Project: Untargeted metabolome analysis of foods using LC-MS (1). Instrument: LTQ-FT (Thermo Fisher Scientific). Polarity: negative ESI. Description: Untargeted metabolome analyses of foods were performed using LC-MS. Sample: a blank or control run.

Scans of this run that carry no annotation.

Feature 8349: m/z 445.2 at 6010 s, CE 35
271.3 <23>
311.3 <12>
327.2 <14>
337.3 <34>
353.4 <25>
355.3 <12>
387.4 <19>
388.4 <100>
389.4 <50>
403.4 <12>
408.7 <27>
409.5 <29>
417.2 <12>
427.1 <79>

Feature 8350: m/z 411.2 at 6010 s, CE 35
281.3 <20>
339.4 <100>
351.2 <10>
353.2 <7>
357.3 <27>
365.2 <7>
367.1 <35>
375.2 <12>
382.9 <9>
390.5 <7>
391.7 <19>
392.5 <87>
393.4 <71>
395.2 <23>

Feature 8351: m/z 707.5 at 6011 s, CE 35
287.2 <10>
299.3 <100>
551.4 <10>
615.2 <10>
625.4 <15>
652.9 <15>
653.6 <56>
661.0 <65>
661.7 <15>
663.5 <16>
669.7 <15>
671.6 <17>
689.2 <43>
690.1 <16>

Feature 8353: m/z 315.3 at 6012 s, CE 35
253.3 <100>
270.4 <2>
271.3 <2>
297.3 <86>

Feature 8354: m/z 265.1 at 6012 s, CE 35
96.9 <100>
237.2 <4>
247.2 <4>

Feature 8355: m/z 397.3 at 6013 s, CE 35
265.0 <7>
311.2 <9>
325.5 <66>
335.3 <6>
339.2 <13>
343.4 <100>
351.4 <68>
353.1 <24>
355.4 <9>
361.3 <11>
377.6 <6>
379.2 <59>
380.2 <7>
395.2 <6>

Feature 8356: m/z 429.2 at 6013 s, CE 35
263.3 <7>
323.4 <10>
327.5 <9>
339.3 <98>
341.4 <100>
357.4 <18>
367.3 <9>
369.4 <8>
391.2 <8>
393.3 <9>
410.8 <27>
411.5 <41>
413.4 <15>
414.3 <11>

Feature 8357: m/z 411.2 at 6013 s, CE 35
281.2 <10>
323.3 <4>
339.3 <90>
349.2 <6>
351.4 <7>
353.0 <4>
357.4 <39>
365.3 <6>
367.1 <22>
368.1 <5>
377.1 <4>
392.4 <100>
393.4 <55>
395.2 <4>

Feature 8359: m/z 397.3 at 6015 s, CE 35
249.3 <4>
311.4 <3>
325.5 <35>
335.0 <7>
337.5 <6>
339.4 <14>
343.2 <64>
351.4 <100>
353.3 <32>
361.2 <5>
367.1 <5>
374.6 <8>
379.2 <31>
380.3 <5>

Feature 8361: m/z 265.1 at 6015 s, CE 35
96.9 <100>
221.2 <3>
237.2 <3>
247.1 <8>

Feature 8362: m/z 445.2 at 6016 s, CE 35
335.2 <24>
337.3 <25>
339.2 <32>
353.4 <100>
355.2 <50>
380.9 <26>
388.3 <79>
389.4 <96>
401.4 <25>
408.1 <31>
409.4 <35>
416.2 <22>
426.3 <28>
427.3 <93>

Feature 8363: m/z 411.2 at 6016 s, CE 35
241.3 <8>
281.2 <11>
285.2 <5>
339.4 <100>
355.1 <5>
357.3 <33>
367.2 <13>
375.2 <9>
383.4 <6>
391.7 <11>
392.4 <56>
393.3 <50>
395.2 <7>
396.3 <7>

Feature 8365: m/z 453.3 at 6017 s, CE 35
407.4 <100>
435.1 <4>

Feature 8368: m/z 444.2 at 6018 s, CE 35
296.2 <7>
314.6 <7>
353.3 <21>
354.4 <24>
387.5 <100>
388.5 <64>
389.3 <36>
390.4 <18>
399.5 <12>
400.3 <20>
407.2 <6>
408.4 <28>
425.3 <49>
426.3 <17>

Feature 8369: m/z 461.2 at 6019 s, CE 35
179.0 <11>
313.3 <12>
337.4 <8>
355.3 <8>
389.2 <9>
403.5 <9>
415.4 <10>
416.8 <26>
417.4 <20>
418.4 <8>
442.4 <13>
443.4 <100>
444.4 <10>
445.3 <21>

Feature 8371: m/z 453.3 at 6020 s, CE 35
407.4 <100>
435.1 <5>

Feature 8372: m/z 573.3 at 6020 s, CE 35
519.5 <100>
527.4 <3>
555.5 <3>

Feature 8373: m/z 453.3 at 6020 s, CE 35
200.9 <3>
407.4 <98>
408.3 <100>
435.1 <9>
436.1 <8>

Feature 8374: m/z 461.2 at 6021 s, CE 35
211.0 <14>
314.6 <27>
321.5 <13>
333.5 <18>
337.4 <41>
399.3 <48>
403.5 <21>
414.7 <14>
416.2 <21>
417.5 <56>
442.8 <12>
443.4 <100>
444.3 <19>
445.5 <49>

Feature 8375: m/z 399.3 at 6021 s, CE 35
202.0 <9>
253.3 <18>
299.2 <9>
325.4 <62>
327.5 <15>
339.4 <14>
343.3 <100>
345.3 <41>
352.5 <28>
353.4 <32>
355.2 <52>
360.9 <19>
363.0 <51>
381.2 <86>

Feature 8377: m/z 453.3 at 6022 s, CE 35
407.3 <100>
435.2 <5>

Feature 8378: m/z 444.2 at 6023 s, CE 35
178.9 <7>
338.3 <13>
353.3 <16>
354.5 <41>
372.8 <7>
385.5 <7>
387.4 <100>
388.4 <34>
389.4 <36>
390.5 <7>
407.2 <13>
408.4 <21>
425.8 <15>
428.6 <7>

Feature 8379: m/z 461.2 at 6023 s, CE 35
313.2 <17>
337.3 <20>
361.4 <16>
399.5 <45>
401.2 <21>
403.2 <28>
415.3 <29>
416.4 <28>
417.5 <40>
424.4 <21>
425.3 <41>
443.1 <100>
444.2 <27>
445.6 <86>

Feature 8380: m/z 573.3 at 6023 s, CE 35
519.5 <100>
527.3 <3>
537.1 <3>
555.3 <4>

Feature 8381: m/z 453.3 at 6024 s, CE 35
200.9 <4>
407.3 <83>
408.4 <100>
435.2 <7>
436.2 <9>

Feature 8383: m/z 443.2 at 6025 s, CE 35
235.3 <7>
253.4 <7>
277.2 <16>
335.4 <15>
339.4 <12>
353.4 <62>
355.4 <9>
387.3 <100>
388.4 <8>
389.3 <23>
399.5 <7>
407.4 <25>
424.3 <14>
425.4 <19>

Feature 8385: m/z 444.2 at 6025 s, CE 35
179.0 <12>
353.4 <11>
354.4 <24>
387.5 <100>
388.4 <34>
389.4 <33>
390.4 <20>
398.2 <19>
399.5 <11>
400.4 <17>
407.6 <28>
424.7 <12>
425.7 <24>
426.4 <29>

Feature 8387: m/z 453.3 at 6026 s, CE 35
200.9 <7>
407.3 <100>
408.4 <97>
435.3 <9>
436.2 <5>

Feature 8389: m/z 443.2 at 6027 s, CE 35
259.3 <9>
277.2 <16>
321.4 <8>
335.3 <24>
337.2 <24>
353.3 <60>
355.4 <11>
387.4 <100>
388.6 <10>
389.4 <27>
399.4 <14>
407.3 <25>
424.7 <19>
425.4 <38>

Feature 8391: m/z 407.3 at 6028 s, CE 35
389.3 <100>
